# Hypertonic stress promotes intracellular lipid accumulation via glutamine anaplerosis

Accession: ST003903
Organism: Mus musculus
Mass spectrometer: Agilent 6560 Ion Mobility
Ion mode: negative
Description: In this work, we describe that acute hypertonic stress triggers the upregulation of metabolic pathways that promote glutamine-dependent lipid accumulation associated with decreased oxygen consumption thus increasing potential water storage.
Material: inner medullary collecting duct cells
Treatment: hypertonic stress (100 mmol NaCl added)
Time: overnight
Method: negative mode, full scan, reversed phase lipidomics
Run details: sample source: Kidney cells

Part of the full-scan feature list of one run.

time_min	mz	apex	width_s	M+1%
21.83	232.9851	9.9e3	152	-
21.83	253.0086	8.3e3	84	-
21.85	170.9877	8.2e3	88	-
21.86	266.9990	1.2e4	30	-
21.90	254.9936	1.5e4	6	-
21.90	305.0204	1.2e4	14	-
21.90	993.0638	1.1e4	437	-
21.90	240.9913	9.0e3	12	-
21.93	369.0028	1.9e4	56	-
21.95	294.9976	1.3e4	9	-
21.95	571.0232	1.2e4	9	-
21.95	207.0047	9.4e3	22	-
21.95	489.2719	7.8e3	61	-
21.96	265.0089	1.0e4	60	-
21.96	357.1901	8.1e3	70	-
21.98	243.0043	1.1e4	9	-
22.00	199.0005	9.1e3	71	-
22.03	263.0026	1.3e4	51	-
22.05	695.0358	1.5e4	399	-
22.05	266.9880	1.1e4	15	-
22.05	233.0040	1.1e4	149	-
22.06	273.0094	1.4e4	64	-
22.08	299.0004	1.7e4	36	-
22.08	242.9908	1.5e4	50	-
22.10	244.9978	1.4e4	22	-
22.10	271.0036	1.2e4	9	-
22.10	267.0055	1.1e4	15	-
22.10	1151.0763	7.8e3	100	-
22.11	185.0817	1.0e4	309	-
22.13	304.9977	1.4e4	23	-
22.13	231.0039	1.3e4	61	-
22.13	260.9969	1.1e4	37	-
22.15	230.9972	1.4e4	8	-
22.18	276.9960	2.0e4	145	-
22.18	283.0039	1.3e4	51	-
22.18	243.0042	9.8e3	10	-
22.20	286.9994	1.7e4	45	-
22.20	305.0205	1.2e4	20	-
22.21	369.0340	1.1e4	57	-
22.23	215.1284	8.8e3	123	-
22.25	1053.0688	9.7e3	385	-
22.26	337.0077	1.5e4	28	-
22.26	429.0163	1.4e4	172	-
22.26	242.9878	1.4e4	10	-
22.26	489.2708	8.2e3	49	-
22.28	271.0043	1.2e4	25	-
22.30	214.9950	1.0e4	64	-
22.30	127.0400	8.1e3	43	-
22.31	263.0027	1.3e4	34	-
22.33	699.0392	1.3e4	448	-
22.35	251.0018	1.2e4	42	-
22.35	409.0064	1.2e4	14	-
22.36	349.0043	1.5e4	16	-
22.36	407.0101	1.4e4	42	-
22.36	1167.0779	8.0e3	136	-
22.40	303.0056	1.3e4	12	-
22.40	202.9946	7.9e3	32	-
22.43	259.0011	2.2e4	454	-
22.43	593.0299	1.4e4	73	-
22.45	111.0451	9.3e3	58	-
22.45	154.9931	8.0e3	32	-
22.46	264.9911	1.4e4	83	-
22.46	295.0016	1.3e4	27	-
22.46	267.0058	1.0e4	9	-
22.46	313.2378	8.6e3	41	-
22.46	260.9960	8.6e3	10	-
22.46	299.1496	8.5e3	91	-
22.48	547.0249	1.8e4	446	-
22.48	303.0034	1.2e4	33	-
22.49	675.0372	1.5e4	452	-
22.49	297.0018	1.3e4	36	-
22.49	266.9992	1.2e4	18	-
22.51	301.0043	1.7e4	160	-
22.51	337.0083	1.3e4	33	-
22.51	230.9879	1.1e4	23	-
22.51	315.0051	1.1e4	18	-
22.51	266.9880	1.1e4	9	-
22.51	214.9958	9.4e3	14	-
22.53	231.0039	1.1e4	23	-
22.54	205.0062	9.3e3	25	-
22.54	207.0050	8.0e3	56	-
22.56	241.0080	1.5e4	71	-
22.56	166.9941	8.3e3	22	-
22.58	336.9992	1.5e4	27	-
22.58	304.9966	1.3e4	7	-
22.61	415.2327	7.8e3	26	-
22.63	387.0145	1.3e4	21	-
22.63	299.1856	7.8e3	25	-
22.64	305.0063	1.2e4	7	-
22.64	387.2015	9.4e3	100	-
22.64	257.1753	8.8e3	162	-
22.68	365.0140	1.0e4	7	-
22.68	257.1388	8.8e3	134	-
22.69	804.5732	1.4e4	11	-
22.69	215.1283	8.8e3	28	-
22.69	830.5902	8.0e3	31	-
22.71	243.1233	8.3e3	65	-
22.73	229.1441	1.2e4	419	-
22.73	317.0053	1.0e4	4	-
22.73	431.2279	8.3e3	80	-
